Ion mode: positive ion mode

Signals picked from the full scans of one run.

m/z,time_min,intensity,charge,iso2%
498.223,10.60,9.7e3,-,-
414.293,10.60,9.3e3,-,-
826.536,10.60,8.8e3,-,-
490.364,10.60,7.4e3,-,-
303.219,10.60,7.2e3,-,-
463.740,10.61,4.6e4,2,-
410.762,10.61,4.6e4,2,-
789.622,10.61,4.5e4,-,-
506.360,10.61,4.3e4,1,-
392.781,10.61,4.3e4,-,-
502.327,10.61,4.0e4,-,-
391.775,10.61,4.0e4,-,-
745.594,10.61,4.0e4,-,-
731.604,10.61,3.9e4,-,-
321.211,10.61,2.9e4,-,-
390.769,10.61,2.8e4,2,-
603.531,10.61,2.7e4,1,26
689.555,10.61,2.7e4,1,-
343.193,10.61,2.6e4,-,-
548.405,10.61,2.6e4,1,-
476.312,10.61,2.5e4,-,-
702.546,10.61,2.4e4,-,-
403.774,10.61,2.1e4,-,-
405.789,10.61,2.1e4,2,-
404.787,10.61,1.9e4,2,-
416.779,10.61,1.9e4,-,-
364.258,10.61,1.9e4,2,-
381.743,10.61,1.8e4,-,-
838.628,10.61,1.8e4,-,-
337.205,10.61,1.7e4,-,-
385.285,10.61,1.7e4,-,-
797.629,10.61,1.7e4,-,-
475.214,10.61,1.6e4,-,-
814.638,10.61,1.6e4,-,-
380.269,10.61,1.5e4,2,-
763.608,10.61,1.5e4,-,-
627.533,10.61,1.5e4,-,-
575.501,10.61,1.5e4,1,-
395.755,10.61,1.2e4,2,-
594.481,10.61,1.2e4,-,-
856.577,10.61,1.2e4,1,-
544.336,10.61,1.2e4,-,-
407.760,10.61,1.1e4,-,-
361.270,10.61,1.1e4,-,-
639.284,10.61,1.0e4,-,-
437.788,10.61,1.0e4,-,-
815.692,10.61,9.4e3,-,-
456.756,10.61,9.2e3,-,-
373.257,10.61,9.2e3,-,-
294.162,10.61,9.1e3,-,-
408.791,10.61,8.9e3,-,-
293.180,10.61,8.5e3,-,-
451.242,10.61,8.0e3,-,-
701.551,10.61,7.7e3,-,-
492.342,10.61,7.3e3,-,-
457.210,10.61,7.3e3,-,-
436.775,10.61,6.9e3,-,-
489.231,10.61,6.7e3,-,-
590.452,10.61,6.6e3,-,-
294.832,10.61,6.3e3,-,-
484.730,10.61,6.1e3,-,-
724.524,10.61,4.4e4,-,-
230.889,10.61,4.1e4,-,-
271.916,10.61,3.7e4,-,-
247.891,10.61,3.1e4,-,-
100.957,10.61,2.6e4,-,-
577.516,10.61,1.7e4,-,-
143.981,10.61,1.6e4,-,-
394.751,10.61,1.5e4,-,-
423.772,10.61,1.5e4,2,-
331.842,10.61,1.1e4,-,-
601.512,10.61,1.0e4,-,-
370.750,10.61,1.0e4,-,-
490.818,10.61,9.8e3,-,-
471.721,10.61,9.2e3,-,-
265.900,10.61,8.6e3,-,-
229.105,10.61,8.5e3,-,-
382.240,10.61,8.2e3,-,-
360.223,10.61,7.9e3,-,-
578.527,10.61,7.4e3,-,-
625.517,10.61,5.9e3,-,-
242.913,10.62,1.6e4,-,-
299.886,10.62,1.3e4,-,-
167.985,10.62,1.1e4,-,-
335.166,10.62,9.7e3,-,-
165.986,10.62,3.6e4,-,-
163.991,10.62,2.1e4,-,-
124.957,10.62,1.8e4,-,-
99.513,10.62,1.1e4,-,-
303.883,10.62,1.1e4,-,-
347.821,10.62,7.5e3,-,-
284.920,10.62,5.9e3,-,-
90.508,10.63,2.7e4,-,-
369.351,10.63,2.2e4,1,-
91.506,10.63,1.2e4,-,-
173.929,10.63,7.4e3,-,-
127.966,10.63,7.3e3,-,-
108.961,10.63,6.6e3,-,-
243.919,10.63,5.9e3,-,-
225.911,10.63,3.0e4,-,-
241.884,10.63,2.8e4,-,-
174.955,10.63,2.7e4,-,-
247.167,10.63,2.0e4,-,-
186.956,10.63,1.3e4,-,-
238.943,10.63,1.1e4,-,-
237.866,10.63,8.1e3,-,-
243.922,10.63,7.1e3,-,-
117.958,10.63,6.7e3,-,-
172.957,10.64,4.7e4,-,-
131.930,10.64,2.9e4,-,-
133.928,10.64,1.4e4,-,-
278.891,10.64,1.3e4,-,-
163.098,10.64,1.1e4,-,-
165.113,10.64,1.0e4,-,-
231.907,10.64,1.0e4,-,-
197.916,10.64,9.8e3,-,-
156.985,10.64,8.7e3,-,-
149.082,10.64,8.1e3,-,-
231.138,10.64,6.5e3,-,-
201.975,10.64,6.4e3,-,-
266.939,10.64,6.1e3,-,-
184.002,10.64,2.2e4,-,-
115.963,10.64,1.9e4,-,-
125.082,10.64,1.4e4,-,-
101.950,10.64,6.1e3,-,-
118.065,10.65,1.5e4,-,-
68.994,10.65,1.2e4,-,-
169.978,10.66,3.1e4,-,-
81.522,10.66,3.2e4,-,-
111.983,10.66,2.0e4,-,-
258.887,10.66,1.3e4,-,-
61.008,10.66,1.1e4,-,-
271.916,10.67,2.5e4,-,-
149.956,10.67,8.8e3,-,-
82.014,10.67,8.8e3,-,-
89.508,10.67,3.8e4,-,-
123.040,10.68,1.9e4,-,-
392.815,10.68,1.4e4,1,-
276.895,10.68,9.6e3,-,-
275.888,10.68,1.9e4,-,-
347.817,10.68,9.4e3,-,-
82.014,10.68,8.8e3,-,-
297.872,10.69,1.0e4,-,-
148.976,10.69,7.4e3,-,-
231.904,10.69,6.6e3,-,-
112.957,10.69,3.0e4,-,-
167.013,10.69,2.2e4,-,-
288.920,10.69,9.9e3,-,-
272.933,10.69,8.7e3,-,-
219.899,10.70,3.4e4,1,-
260.925,10.70,2.5e4,-,-
236.939,10.70,1.2e4,-,-
156.041,10.70,8.1e3,-,-
244.946,10.70,6.2e3,-,-
208.943,10.72,3.6e4,-,-
176.971,10.72,9.6e3,-,-
237.910,10.72,6.9e3,-,-
273.951,10.72,6.6e3,-,-
272.933,10.74,7.7e3,-,-
171.992,10.75,1.7e4,-,-
236.942,10.79,9.4e3,-,-
302.928,10.79,7.3e3,-,-
146.979,10.80,1.1e4,-,-
98.513,10.81,8.5e3,-,-
218.974,10.82,1.4e4,-,-
115.978,10.85,6.2e3,-,-
259.895,10.87,8.8e3,-,-
111.973,10.88,1.4e4,-,-
276.895,10.88,1.0e4,-,-
318.898,10.88,9.9e3,-,-
145.956,10.90,5.8e3,-,-
234.949,10.90,7.2e3,-,-
248.900,10.90,6.9e3,-,-
155.989,10.91,5.7e3,-,-
334.871,10.91,7.5e3,-,-
307.904,10.91,5.7e3,-,-
234.946,10.92,7.5e3,-,-
259.892,10.93,1.0e4,-,-
287.888,10.95,2.2e4,-,-
142.974,10.95,1.4e4,-,-
114.966,10.97,1.3e4,-,-
88.951,11.00,2.2e4,-,-
198.939,11.00,1.7e4,-,-
338.342,11.00,1.5e4,1,-
131.084,11.00,1.3e4,-,-
77.038,11.00,1.2e4,-,-
350.832,11.00,1.1e4,-,-
220.872,11.00,9.6e3,-,-
231.905,11.00,9.1e3,-,-
368.844,11.00,6.7e3,-,-
182.985,11.01,4.6e4,-,-
200.995,11.01,1.2e4,-,-
259.892,11.03,8.8e3,-,-
97.968,11.07,1.9e4,-,-
218.151,11.07,8.6e3,-,-
142.082,11.07,1.1e4,-,-
305.900,11.09,6.0e3,-,-
218.151,11.19,1.2e4,-,-
236.073,11.36,3.3e4,-,-
236.070,11.45,3.4e4,-,-
241.978,11.50,3.9e4,-,-
316.052,11.50,3.9e4,-,-
88.951,11.50,2.8e4,-,-
77.037,11.50,2.0e4,-,-
198.939,11.50,1.9e4,-,-
88.021,11.50,1.6e4,-,-
100.111,11.50,1.3e4,-,-
258.890,11.50,1.0e4,1,-
231.907,11.50,9.7e3,-,-
255.945,11.63,8.1e3,-,-
236.073,11.71,4.1e4,-,-
271.916,11.75,7.1e3,-,-
290.945,11.76,7.0e3,-,-
290.941,11.80,5.9e3,-,-
220.023,11.85,5.7e3,-,-
257.979,11.96,5.8e3,-,-
